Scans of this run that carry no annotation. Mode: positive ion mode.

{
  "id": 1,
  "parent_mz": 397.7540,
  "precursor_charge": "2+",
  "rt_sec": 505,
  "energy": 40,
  "masses": [317.1790,478.3294,86.0970,319.1957,337.2054,318.1821,335.1893,163.0159,479.3322,300.9637,125.0001,56.9657,313.2057,57.0707,109.1013,71.0737,69.0707,184.0750],
  "heights": [1.00,0.90,0.47,0.35,0.32,0.25,0.21,0.20,0.16,0.16,0.15,0.14,0.13,0.08,0.07,0.07,0.06,0.06]
}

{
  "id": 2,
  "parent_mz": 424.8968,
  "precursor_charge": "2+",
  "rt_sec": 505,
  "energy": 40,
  "masses": [90.9771,288.9220,220.9348,213.7145,357.1478,213.6881,95.0861,81.0705,300.9510],
  "heights": [1.00,0.96,0.57,0.14,0.13,0.06,0.06,0.05,0.04]
}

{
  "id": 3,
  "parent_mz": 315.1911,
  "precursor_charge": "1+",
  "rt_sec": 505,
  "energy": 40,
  "masses": [315.1891,301.0578,285.0305,282.9052,268.9953,283.0489,232.9275,84.9600,158.9278,302.0570,282.9935,299.0433,301.0253,283.1409,64.9778,246.9443,73.0472,95.0854],
  "heights": [1.00,0.18,0.05,0.04,0.03,0.02,0.02,0.02,0.02,0.02,0.02,0.01,0.01,0.01,0.01,0.01,0.01,0.01]
}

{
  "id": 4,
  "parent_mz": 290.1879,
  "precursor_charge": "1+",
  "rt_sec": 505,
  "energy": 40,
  "masses": [90.9772,221.9380,214.2494,91.9806,220.9344,222.9377,242.2478,56.9656,88.0761,81.0706,84.9603],
  "heights": [1.00,0.44,0.25,0.20,0.18,0.12,0.10,0.06,0.06,0.05,0.04]
}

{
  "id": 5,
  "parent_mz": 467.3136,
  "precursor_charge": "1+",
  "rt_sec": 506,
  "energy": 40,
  "masses": [467.3093,184.0736,262.9234,64.9782,217.9126,194.9350,51.9248,435.3467,51.9216,453.3556,330.9082,217.9383,86.0968,124.9992,300.9667,51.9283,90.9769,449.3007],
  "heights": [1.00,0.09,0.04,0.04,0.03,0.03,0.02,0.02,0.02,0.02,0.02,0.01,0.01,0.01,0.01,0.01,0.01,0.01]
}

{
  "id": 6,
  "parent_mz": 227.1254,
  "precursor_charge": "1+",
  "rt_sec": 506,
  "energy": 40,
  "masses": [90.9771,158.9642],
  "heights": [1.00,0.18]
}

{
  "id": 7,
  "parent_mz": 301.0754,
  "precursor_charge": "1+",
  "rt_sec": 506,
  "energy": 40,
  "masses": [301.0791,245.0790],
  "heights": [1.00,0.07]
}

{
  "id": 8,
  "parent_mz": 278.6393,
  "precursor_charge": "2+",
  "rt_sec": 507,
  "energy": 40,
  "masses": [278.6393,232.9284,317.1786,149.0233,219.0569,201.0467,80.9484,240.0996,250.9388,158.9278,129.5245,84.9603,184.0734,95.0860,81.0705,86.0971,125.0000,67.0550],
  "heights": [1.00,0.88,0.73,0.68,0.62,0.56,0.54,0.54,0.42,0.42,0.37,0.37,0.35,0.33,0.33,0.29,0.25,0.25]
}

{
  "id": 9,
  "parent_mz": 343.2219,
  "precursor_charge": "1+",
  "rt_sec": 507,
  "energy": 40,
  "masses": [343.2210,181.0499,90.9767,300.9700,240.2305,275.2170,311.1871,139.0016,152.9949,98.9011,309.0376,55.0175],
  "heights": [1.00,0.06,0.03,0.03,0.03,0.02,0.02,0.01,0.01,0.01,0.01,0.01]
}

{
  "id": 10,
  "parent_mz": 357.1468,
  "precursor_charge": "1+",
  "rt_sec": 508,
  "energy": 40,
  "masses": [357.1474,90.9772,288.9221,220.9347,73.0474,91.0580,287.0063,270.9753,300.9745,342.9971],
  "heights": [1.00,0.49,0.36,0.30,0.10,0.09,0.07,0.04,0.03,0.02]
}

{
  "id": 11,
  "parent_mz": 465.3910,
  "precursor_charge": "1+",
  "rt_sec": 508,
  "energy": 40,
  "masses": [465.3964,213.8224,213.8485,300.9485,158.9286,64.9780,90.9771,447.2788,86.0966,225.0426,213.1006,232.9289,299.0629,392.3579,323.9074,91.0579,69.9273],
  "heights": [1.00,0.64,0.18,0.15,0.08,0.07,0.07,0.06,0.05,0.05,0.05,0.05,0.05,0.05,0.05,0.04,0.04]
}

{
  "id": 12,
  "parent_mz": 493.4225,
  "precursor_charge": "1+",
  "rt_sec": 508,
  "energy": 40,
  "masses": [493.4218,288.9218,90.9771,220.9344,357.1469,300.9501],
  "heights": [1.00,0.53,0.39,0.23,0.10,0.05]
}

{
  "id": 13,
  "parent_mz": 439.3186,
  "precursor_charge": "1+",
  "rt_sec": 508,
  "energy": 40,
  "masses": [439.3189,81.0702,300.9512,67.0549,64.9781,90.9770,107.0859,421.3071,109.1009,69.0704,57.0706,119.0854,95.0859,240.8904,86.8723,97.0648],
  "heights": [1.00,0.02,0.02,0.02,0.02,0.02,0.02,0.02,0.02,0.01,0.01,0.01,0.01,0.01,0.01,0.01]
}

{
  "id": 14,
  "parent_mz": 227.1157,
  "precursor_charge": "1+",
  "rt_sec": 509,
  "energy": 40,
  "masses": [90.9771,158.9643],
  "heights": [1.00,0.19]
}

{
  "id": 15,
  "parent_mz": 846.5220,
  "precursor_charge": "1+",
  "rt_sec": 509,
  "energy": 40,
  "masses": [214.2632,778.5355,146.9811,86.0971,300.9769,184.0745,214.2407,719.4695,723.2396,73.0045,141.1612],
  "heights": [1.00,0.51,0.28,0.22,0.18,0.12,0.10,0.09,0.06,0.05,0.05]
}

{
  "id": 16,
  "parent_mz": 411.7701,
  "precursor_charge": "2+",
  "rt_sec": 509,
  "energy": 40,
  "masses": [319.1943,339.2206,337.2048,504.3442,86.0969,502.3290,321.2101,163.0155,125.0000,505.3487,503.3326,320.1980,338.2083,340.2237,71.0736,184.0734,322.2141,180.9573],
  "heights": [1.00,0.81,0.73,0.72,0.67,0.62,0.51,0.24,0.22,0.21,0.17,0.17,0.14,0.12,0.12,0.09,0.09,0.07]
}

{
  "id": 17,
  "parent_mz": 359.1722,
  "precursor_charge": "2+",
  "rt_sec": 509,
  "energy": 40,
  "masses": [359.1723,147.0309,278.1458,131.0017,156.0361,149.0122,228.0576,158.9967,98.9758,293.0544,88.0762,67.0549,81.0705,73.0291,95.0861,278.6476,97.0290,191.0233],
  "heights": [1.00,0.19,0.15,0.15,0.14,0.08,0.07,0.06,0.06,0.05,0.05,0.05,0.05,0.04,0.04,0.04,0.04,0.03]
}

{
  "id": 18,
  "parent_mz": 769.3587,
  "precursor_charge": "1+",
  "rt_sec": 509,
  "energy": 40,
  "masses": [216.2179,701.3687,539.3168,300.9473,586.4947,86.0969,300.9785,216.1927,146.9818,61.9040],
  "heights": [1.00,0.54,0.26,0.17,0.17,0.17,0.16,0.15,0.14,0.10]
}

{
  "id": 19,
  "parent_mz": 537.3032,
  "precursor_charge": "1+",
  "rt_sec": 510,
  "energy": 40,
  "masses": [537.3036,300.9532,185.0426],
  "heights": [1.00,0.02,0.01]
}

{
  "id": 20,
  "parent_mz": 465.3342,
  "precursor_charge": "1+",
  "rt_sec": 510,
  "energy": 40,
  "masses": [216.9254,216.8987,300.9502,64.9782,90.9767,311.8142],
  "heights": [1.00,0.97,0.38,0.32,0.30,0.25]
}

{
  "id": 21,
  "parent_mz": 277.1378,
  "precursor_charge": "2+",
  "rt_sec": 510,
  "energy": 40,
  "masses": [277.1377,131.0017,149.0123,147.0308,93.0704,81.0704,213.8406,95.0860,67.0550,196.1118,79.0548,213.8146,107.0860,121.1012,156.0365,260.2087,135.1173,56.9654],
  "heights": [1.00,0.25,0.24,0.13,0.13,0.11,0.11,0.10,0.10,0.09,0.09,0.08,0.07,0.07,0.06,0.06,0.06,0.06]
}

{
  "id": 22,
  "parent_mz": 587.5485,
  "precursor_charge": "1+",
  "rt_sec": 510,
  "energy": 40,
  "masses": [587.5490,214.9809,520.2423,300.9671,459.1889,214.9559,167.9814,359.1737,529.0454,342.1964,442.4630,69.9128,497.0367,118.9782,129.0798],
  "heights": [1.00,0.19,0.07,0.05,0.05,0.02,0.02,0.02,0.02,0.02,0.02,0.01,0.01,0.01,0.01]
}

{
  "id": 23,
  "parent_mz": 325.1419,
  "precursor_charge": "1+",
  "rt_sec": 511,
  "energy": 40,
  "masses": [325.1413,142.9384,311.1892,293.1791,56.9655,64.9781,300.9613,216.0757,84.9600,98.9834,123.1192,167.0868],
  "heights": [1.00,0.37,0.26,0.12,0.08,0.06,0.03,0.03,0.03,0.02,0.02,0.02]
}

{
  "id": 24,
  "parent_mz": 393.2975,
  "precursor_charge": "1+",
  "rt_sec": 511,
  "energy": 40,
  "masses": [393.2983,300.9793,325.1418,300.9360,64.9780,281.1717,324.8946,69.0704,377.7603,90.9767,193.2247,66.9997],
  "heights": [1.00,0.04,0.04,0.02,0.02,0.01,0.01,0.01,0.01,0.01,0.01,0.01]
}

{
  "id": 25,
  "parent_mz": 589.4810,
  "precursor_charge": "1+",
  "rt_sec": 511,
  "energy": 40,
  "masses": [589.4802,409.1722,64.9782,300.9431,95.0861,317.2102,93.0701,62.9822,90.9778,219.7874,277.2163,93.9519,71.0863],
  "heights": [1.00,0.05,0.03,0.03,0.03,0.03,0.02,0.02,0.02,0.02,0.02,0.02,0.02]
}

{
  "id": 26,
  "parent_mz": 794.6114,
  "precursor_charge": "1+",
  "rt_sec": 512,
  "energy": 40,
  "masses": [794.6122,216.0663,484.3241,300.9626,86.0971,203.0540,494.3098],
  "heights": [1.00,0.04,0.04,0.02,0.01,0.01,0.01]
}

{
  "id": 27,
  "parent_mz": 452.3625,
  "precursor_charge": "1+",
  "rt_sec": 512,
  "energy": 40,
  "masses": [452.3671,154.9416,186.0656,317.2069,300.9513,136.9311,172.9529,210.9681,228.9782,118.9207,93.0699,190.9864,392.4660],
  "heights": [1.00,0.03,0.02,0.02,0.02,0.02,0.02,0.01,0.01,0.01,0.01,0.01,0.01]
}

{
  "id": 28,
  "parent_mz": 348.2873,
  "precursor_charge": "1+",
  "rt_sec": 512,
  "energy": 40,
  "masses": [348.2890,214.0776,317.1805,179.1438,300.9450,335.1906,214.1025,300.9851,136.0623,261.1480,275.1541,257.1421,64.9785,55.9303,82.9453],
  "heights": [1.00,0.14,0.03,0.03,0.02,0.02,0.02,0.01,0.01,0.01,0.01,0.01,0.01,0.01,0.01]
}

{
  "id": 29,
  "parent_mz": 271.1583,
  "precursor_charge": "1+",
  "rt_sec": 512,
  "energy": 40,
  "masses": [257.1424,56.9656,135.0028,214.1865,239.1320,271.1564,71.9527,258.1463,257.0334,214.2129,84.9602,72.9602],
  "heights": [1.00,0.35,0.22,0.10,0.10,0.07,0.07,0.06,0.05,0.05,0.04,0.04]
}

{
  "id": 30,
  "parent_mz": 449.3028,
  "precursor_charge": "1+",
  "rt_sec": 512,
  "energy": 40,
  "masses": [449.3028,300.9594,245.1497,90.9773,381.1265,381.2008,313.1363,64.9782,405.1581],
  "heights": [1.00,0.13,0.04,0.03,0.02,0.02,0.02,0.02,0.01]
}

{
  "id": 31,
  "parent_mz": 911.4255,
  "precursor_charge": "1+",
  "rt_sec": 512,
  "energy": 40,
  "masses": [911.4228,300.9769,627.3354,300.9311,487.1433,397.6929],
  "heights": [1.00,0.13,0.07,0.05,0.05,0.04]
}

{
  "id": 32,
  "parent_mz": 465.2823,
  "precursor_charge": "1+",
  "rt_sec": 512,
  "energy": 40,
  "masses": [465.2801,300.9446,300.9841,250.9398,433.3441,447.2876,64.9777,212.9434],
  "heights": [1.00,0.02,0.02,0.01,0.01,0.01,0.01,0.01]
}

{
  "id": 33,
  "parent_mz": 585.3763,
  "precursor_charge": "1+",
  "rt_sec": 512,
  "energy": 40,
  "masses": [585.3765,90.9772,381.1240,245.1492,226.9504,65.0391,300.9471,65.0434,158.9642,313.1368,300.9886,64.9781,65.0537,65.0573,315.9552,280.0750,435.4923,106.8998],
  "heights": [1.00,0.08,0.08,0.07,0.03,0.03,0.03,0.02,0.02,0.02,0.01,0.01,0.01,0.01,0.01,0.01,0.01,0.01]
}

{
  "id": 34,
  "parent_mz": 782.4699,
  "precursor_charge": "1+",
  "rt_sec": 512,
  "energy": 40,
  "masses": [184.0736,86.0970,125.0000,124.9378,167.9798,146.9819],
  "heights": [1.00,0.24,0.17,0.10,0.09,0.05]
}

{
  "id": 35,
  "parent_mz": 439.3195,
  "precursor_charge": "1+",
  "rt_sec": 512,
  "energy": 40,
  "masses": [439.3191,90.9770,300.9464,95.0857,109.1014,67.0548,107.0856,81.0705,119.0858,284.3135,317.3289,407.2590,61.0096,171.0168,237.2297],
  "heights": [1.00,0.04,0.04,0.03,0.03,0.03,0.03,0.03,0.02,0.02,0.02,0.02,0.02,0.02,0.02]
}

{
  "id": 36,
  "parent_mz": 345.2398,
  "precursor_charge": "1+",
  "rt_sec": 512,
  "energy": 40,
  "masses": [345.2403,214.0384,300.9462,300.9865,84.9605],
  "heights": [1.00,0.22,0.03,0.02,0.01]
}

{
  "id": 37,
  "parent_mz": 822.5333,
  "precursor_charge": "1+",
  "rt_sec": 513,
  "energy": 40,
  "masses": [86.0969,763.4698,162.9562,822.5343,300.9725,71.0736,418.9745,505.2094,62.0665],
  "heights": [1.00,0.97,0.73,0.58,0.39,0.13,0.10,0.10,0.07]
}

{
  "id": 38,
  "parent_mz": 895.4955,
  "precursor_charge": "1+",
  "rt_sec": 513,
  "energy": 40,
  "masses": [286.9904,895.4896,300.9631,124.9380,461.2031,268.9795],
  "heights": [1.00,0.44,0.10,0.07,0.06,0.05]
}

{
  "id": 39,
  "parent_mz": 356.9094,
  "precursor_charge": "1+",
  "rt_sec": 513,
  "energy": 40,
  "masses": [90.9772,288.9221,220.9348,215.0080,338.3417,73.0475,91.0579,321.2407,287.0084,300.9520],
  "heights": [1.00,0.58,0.54,0.16,0.11,0.10,0.10,0.08,0.05,0.04]
}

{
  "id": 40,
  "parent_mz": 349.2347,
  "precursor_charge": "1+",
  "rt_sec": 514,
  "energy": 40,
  "masses": [349.2356,300.9806,317.1766,300.9374,261.1481,179.1441,82.9454,335.1897,209.1173,56.9657,317.2146,257.1423,275.1537,64.9782,261.1176,91.9683,79.0303],
  "heights": [1.00,0.17,0.17,0.09,0.08,0.07,0.06,0.06,0.05,0.05,0.04,0.04,0.04,0.03,0.03,0.03,0.03]
}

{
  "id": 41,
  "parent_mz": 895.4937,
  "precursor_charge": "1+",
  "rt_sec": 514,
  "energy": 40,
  "masses": [286.9907,895.4913,216.0412,124.9378,268.9790,300.9728],
  "heights": [1.00,0.43,0.23,0.08,0.06,0.04]
}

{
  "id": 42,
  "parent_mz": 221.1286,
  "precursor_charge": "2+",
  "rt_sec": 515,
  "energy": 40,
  "masses": [221.1285,90.9771,58.0659,214.0448,138.0916],
  "heights": [1.00,0.42,0.20,0.04,0.02]
}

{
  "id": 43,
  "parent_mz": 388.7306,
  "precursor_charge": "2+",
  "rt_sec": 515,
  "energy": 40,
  "masses": [453.1719,473.1966,154.9417,136.9314,216.2238,471.1815,455.1876,210.9680,371.2574,172.9528,317.1790,357.0677,197.9848,73.0476,105.0705,356.0726,300.9629,179.9739],
  "heights": [1.00,0.77,0.61,0.56,0.55,0.55,0.38,0.36,0.34,0.33,0.33,0.27,0.26,0.22,0.22,0.21,0.19,0.17]
}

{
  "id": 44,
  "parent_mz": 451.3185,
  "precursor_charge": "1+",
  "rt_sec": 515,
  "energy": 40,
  "masses": [451.3183,300.9717,64.9781,228.2036,105.9041],
  "heights": [1.00,0.03,0.02,0.01,0.01]
}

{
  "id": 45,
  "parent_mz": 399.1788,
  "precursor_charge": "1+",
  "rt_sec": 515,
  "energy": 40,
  "masses": [399.1789,142.9386,319.1911,337.2053,86.0969,262.9232,64.9781,215.1352,56.9655,125.0003,163.0155,194.9357,320.1974,215.1086,338.2085,317.1791,313.2052,318.1831],
  "heights": [1.00,0.18,0.08,0.06,0.05,0.05,0.05,0.02,0.02,0.02,0.02,0.02,0.01,0.01,0.01,0.01,0.01,0.01]
}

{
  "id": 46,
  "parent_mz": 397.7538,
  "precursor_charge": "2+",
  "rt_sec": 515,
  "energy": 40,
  "masses": [317.1793,478.3292,86.0970,319.1947,318.1822,60.0452,335.1890,337.2055,163.0154,125.0000,479.3328,300.2903,56.9656,313.2053,215.9637,71.0733,57.0704,184.0735],
  "heights": [1.00,0.71,0.41,0.25,0.18,0.17,0.17,0.16,0.16,0.14,0.13,0.13,0.12,0.11,0.10,0.06,0.06,0.06]
}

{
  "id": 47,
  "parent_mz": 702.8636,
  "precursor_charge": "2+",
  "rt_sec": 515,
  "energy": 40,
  "masses": [540.3224,539.3190,541.3256,365.1045,366.1077],
  "heights": [1.00,0.24,0.18,0.06,0.05]
}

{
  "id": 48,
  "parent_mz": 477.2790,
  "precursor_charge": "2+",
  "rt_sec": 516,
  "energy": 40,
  "masses": [477.2744,349.1590,317.1788,214.2479,86.0969,98.9759,124.9379,349.6627,90.9773,95.0859,170.9970,158.9964,67.0547,81.0704,338.1660,502.3286,163.0160,449.1532],
  "heights": [1.00,0.41,0.30,0.23,0.14,0.10,0.09,0.09,0.09,0.09,0.08,0.07,0.07,0.06,0.06,0.06,0.05,0.05]
}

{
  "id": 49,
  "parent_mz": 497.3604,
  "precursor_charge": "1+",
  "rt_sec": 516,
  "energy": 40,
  "masses": [465.3346,497.3546,466.3360,455.2151,483.3441,156.9545,300.9632,292.9292],
  "heights": [1.00,0.51,0.09,0.08,0.05,0.05,0.04,0.04]
}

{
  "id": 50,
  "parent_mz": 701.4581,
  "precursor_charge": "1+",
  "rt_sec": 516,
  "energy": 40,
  "masses": [539.3193,540.3229,365.1057,77.9265,77.9324,203.0523,347.0953,259.0798,421.1316,185.0431],
  "heights": [1.00,0.16,0.11,0.10,0.09,0.08,0.07,0.07,0.05,0.05]
}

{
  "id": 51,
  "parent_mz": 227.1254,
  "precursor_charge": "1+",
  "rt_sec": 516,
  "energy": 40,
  "masses": [90.9770,158.9642],
  "heights": [1.00,0.19]
}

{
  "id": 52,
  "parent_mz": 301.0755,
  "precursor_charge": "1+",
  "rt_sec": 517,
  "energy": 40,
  "masses": [301.0788,245.0784],
  "heights": [1.00,0.08]
}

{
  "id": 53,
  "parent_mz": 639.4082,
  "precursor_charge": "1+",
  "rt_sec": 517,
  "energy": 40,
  "masses": [639.4033,459.1886,286.9910,553.2947,300.9682,199.0945,71.0424,127.0361,171.0632,111.0418,124.9373,375.2031,155.0682,243.1212,287.1467,460.1925,262.0811,50.9811],
  "heights": [1.00,0.17,0.14,0.05,0.05,0.05,0.03,0.03,0.03,0.03,0.03,0.03,0.03,0.02,0.02,0.02,0.02,0.02]
}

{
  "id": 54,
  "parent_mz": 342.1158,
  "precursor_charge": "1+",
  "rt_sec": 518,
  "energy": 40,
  "masses": [342.1160,300.9586,90.9769,181.0500,58.0657,274.2156,66.0894,266.2005],
  "heights": [1.00,0.03,0.02,0.02,0.01,0.01,0.01,0.01]
}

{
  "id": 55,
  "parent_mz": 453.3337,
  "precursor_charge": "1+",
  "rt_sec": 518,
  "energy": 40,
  "masses": [453.3323,215.9998,154.9415,136.9312,172.9518,317.1770,210.9676,228.9783,216.0256,95.0858,300.9464,300.9851],
  "heights": [1.00,0.12,0.08,0.08,0.05,0.05,0.03,0.03,0.03,0.03,0.03,0.02]
}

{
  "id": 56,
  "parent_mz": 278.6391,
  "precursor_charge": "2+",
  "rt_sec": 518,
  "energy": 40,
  "masses": [278.6392,157.5376,184.0735,129.5244,104.1074,317.1788,148.5321,240.0994,86.0970,112.9913,138.5296,269.6339,232.9284,201.0465,56.9656,125.0001,67.0549,149.0232],
  "heights": [1.00,0.30,0.29,0.28,0.24,0.22,0.20,0.15,0.14,0.13,0.13,0.13,0.09,0.09,0.09,0.08,0.07,0.07]
}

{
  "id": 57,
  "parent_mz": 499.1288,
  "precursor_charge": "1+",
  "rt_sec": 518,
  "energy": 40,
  "masses": [499.1276,226.9517,90.9771,158.9643,466.3376,213.8250,467.3503,300.9583,337.2727,95.0858],
  "heights": [1.00,1.00,0.96,0.40,0.22,0.16,0.14,0.07,0.05,0.04]
}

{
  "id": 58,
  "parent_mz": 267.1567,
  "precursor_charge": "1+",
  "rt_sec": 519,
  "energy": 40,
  "masses": [267.1560,213.8677,136.0617,95.0856,153.0210],
  "heights": [1.00,0.18,0.02,0.01,0.01]
}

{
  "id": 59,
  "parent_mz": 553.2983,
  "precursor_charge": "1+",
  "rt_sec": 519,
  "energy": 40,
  "masses": [553.2957,104.1075,300.9809,377.2649,300.9388,198.9715,105.1104,180.9567,232.0141,81.8688,64.9776],
  "heights": [1.00,0.07,0.06,0.03,0.02,0.02,0.02,0.01,0.01,0.01,0.01]
}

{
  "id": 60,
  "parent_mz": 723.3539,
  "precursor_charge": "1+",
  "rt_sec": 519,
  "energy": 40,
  "masses": [421.1316,461.1228,723.3500,259.0791,443.1111,104.9926,300.9444,299.0709,267.0455,300.9881,116.9924,137.0190,711.0929,135.0028],
  "heights": [1.00,0.46,0.33,0.32,0.17,0.16,0.11,0.10,0.09,0.07,0.06,0.06,0.05,0.05]
}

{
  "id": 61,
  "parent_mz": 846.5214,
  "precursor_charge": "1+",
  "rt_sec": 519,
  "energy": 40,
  "masses": [778.5369,217.0130,146.9817,86.0970,719.4626,184.0742,595.4709,300.9757,300.9409,240.7823,547.3503,787.2964,468.2137,126.9029],
  "heights": [1.00,0.76,0.58,0.37,0.27,0.23,0.19,0.16,0.13,0.12,0.11,0.09,0.09,0.09]
}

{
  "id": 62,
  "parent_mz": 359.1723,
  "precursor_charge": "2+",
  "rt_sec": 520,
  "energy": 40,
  "masses": [359.1721,131.0018,278.1460,147.0310,293.0546,149.0123,67.0550,81.0705,95.0860,98.9758,278.6475,319.1956,156.0363,158.9968,219.0520,191.0231,228.0575,69.0706],
  "heights": [1.00,0.17,0.14,0.09,0.09,0.08,0.08,0.08,0.06,0.05,0.04,0.04,0.04,0.04,0.03,0.03,0.03,0.03]
}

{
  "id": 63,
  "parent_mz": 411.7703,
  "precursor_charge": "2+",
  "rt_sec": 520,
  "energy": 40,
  "masses": [319.1946,339.2208,337.2050,86.0970,504.3449,502.3296,321.2105,163.0157,125.0002,320.1982,503.3326,505.3487,338.2083,340.2236,71.0737,180.9577,184.0737,322.2139],
  "heights": [1.00,0.70,0.68,0.67,0.62,0.55,0.45,0.24,0.23,0.18,0.16,0.15,0.12,0.11,0.11,0.09,0.09,0.08]
}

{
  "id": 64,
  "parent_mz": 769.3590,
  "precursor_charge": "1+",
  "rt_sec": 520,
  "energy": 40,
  "masses": [701.3675,300.9575,146.9819,539.3180,709.5749,86.0970,710.4766,704.2640,351.0319,506.4363],
  "heights": [1.00,0.80,0.39,0.29,0.28,0.27,0.22,0.13,0.11,0.11]
}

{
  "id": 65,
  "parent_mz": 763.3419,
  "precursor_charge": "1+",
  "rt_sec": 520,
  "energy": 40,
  "masses": [321.0495,98.9759,170.9966,717.3346,158.9967,293.0548,455.1056,261.0288,131.0019,279.0385,112.9913,437.0975,458.2344,319.1948,110.9757,149.0121,457.2310,177.0083],
  "heights": [1.00,0.65,0.56,0.55,0.52,0.46,0.41,0.37,0.34,0.33,0.30,0.28,0.28,0.27,0.26,0.20,0.19,0.19]
}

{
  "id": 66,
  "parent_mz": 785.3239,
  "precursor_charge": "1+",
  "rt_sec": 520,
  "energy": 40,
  "masses": [184.0735,86.0970,125.0001,185.0772],
  "heights": [1.00,0.22,0.19,0.06]
}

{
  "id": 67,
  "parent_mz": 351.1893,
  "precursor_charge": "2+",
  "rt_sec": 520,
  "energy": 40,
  "masses": [319.1942,337.2049,90.9771,133.0346,67.0549,81.0705,295.0873,175.0450,321.2271,95.0860,342.1771,201.0614,282.9047,217.0559,277.0776,69.0705,211.0641,97.0288],
  "heights": [1.00,0.71,0.25,0.23,0.20,0.20,0.19,0.18,0.17,0.15,0.13,0.13,0.12,0.12,0.12,0.12,0.11,0.10]
}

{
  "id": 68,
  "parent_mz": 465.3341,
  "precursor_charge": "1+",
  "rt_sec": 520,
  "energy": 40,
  "masses": [465.3385,216.9122,300.9679,351.1823,351.6843,81.0701,333.0965,214.0878,104.8609,341.8832,124.0177,262.8159,235.0829,86.0315],
  "heights": [1.00,0.05,0.01,0.01,0.01,0.01,0.01,0.01,0.01,0.01,0.01,0.01,0.01,0.01]
}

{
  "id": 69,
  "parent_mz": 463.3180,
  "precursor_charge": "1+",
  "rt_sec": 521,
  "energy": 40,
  "masses": [463.3112,377.1951,300.9478,111.0420,127.0367,337.1646,199.0957,171.0640,81.0707,445.3061,67.0548,57.0706,86.0967,178.8105,188.0654,337.2089],
  "heights": [1.00,0.01,0.01,0.01,0.01,0.01,0.01,0.01,0.01,0.01,0.01,0.01,0.01,0.01,0.01,0.01]
}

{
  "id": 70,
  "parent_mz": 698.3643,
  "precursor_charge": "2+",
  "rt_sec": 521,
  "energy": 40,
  "masses": [359.1721,617.3378,617.8387,131.0018,278.1462,359.6740,147.0309,293.0542,618.3390,300.9613,149.0122,536.3113,156.0363,278.6482,536.8138,158.9971,319.1939,98.9758],
  "heights": [1.00,0.67,0.45,0.34,0.31,0.31,0.25,0.24,0.24,0.22,0.22,0.18,0.13,0.10,0.10,0.09,0.09,0.09]
}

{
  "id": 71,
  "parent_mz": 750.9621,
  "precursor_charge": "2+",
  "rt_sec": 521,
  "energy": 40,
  "masses": [184.0737,750.9625,125.0001,321.0494,158.9970,717.3333,293.0540,170.9969,300.9481,261.0275,784.5846,502.3291,319.1963,112.9915,279.0398,718.3405,131.0018,185.0776],
  "heights": [1.00,0.46,0.23,0.17,0.15,0.13,0.13,0.12,0.11,0.10,0.09,0.08,0.08,0.08,0.07,0.07,0.07,0.06]
}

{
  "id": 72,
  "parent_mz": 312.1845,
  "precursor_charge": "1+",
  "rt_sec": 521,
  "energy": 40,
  "masses": [84.9602,312.1848,284.1898,302.2006,56.9656,266.1795,102.9707,282.1745,285.1934,299.0625],
  "heights": [1.00,0.98,0.73,0.25,0.10,0.07,0.07,0.06,0.05,0.05]
}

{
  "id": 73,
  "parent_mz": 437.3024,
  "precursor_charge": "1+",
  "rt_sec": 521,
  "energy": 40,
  "masses": [437.2980,300.9417,300.9836,303.1185,296.1773,90.9766,115.0401,410.2253,320.6580],
  "heights": [1.00,0.03,0.03,0.02,0.01,0.01,0.01,0.01,0.01]
}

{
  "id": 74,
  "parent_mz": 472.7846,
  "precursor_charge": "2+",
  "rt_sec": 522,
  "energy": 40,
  "masses": [359.1721,359.6741,131.0019,200.9526,278.1449,147.0307,214.0159,293.0536,149.0122,81.0705,67.0549,337.2063,95.0859,319.1955,156.0367],
  "heights": [1.00,0.26,0.14,0.12,0.08,0.08,0.08,0.08,0.07,0.06,0.05,0.05,0.05,0.05,0.04]
}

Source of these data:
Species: Triticum aestivum
Mass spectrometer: Thermo Q Exactive HF-X Orbitrap
This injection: method: positive polarity, C18; extract: 80% methanol; strain: Zhengmai 7698; material: grain; cultivar: ZM7698; chromatography: Reversed phase; Thermo Hypersil GOLD C18 (100 x 2.1mm, 1.9um)
Project: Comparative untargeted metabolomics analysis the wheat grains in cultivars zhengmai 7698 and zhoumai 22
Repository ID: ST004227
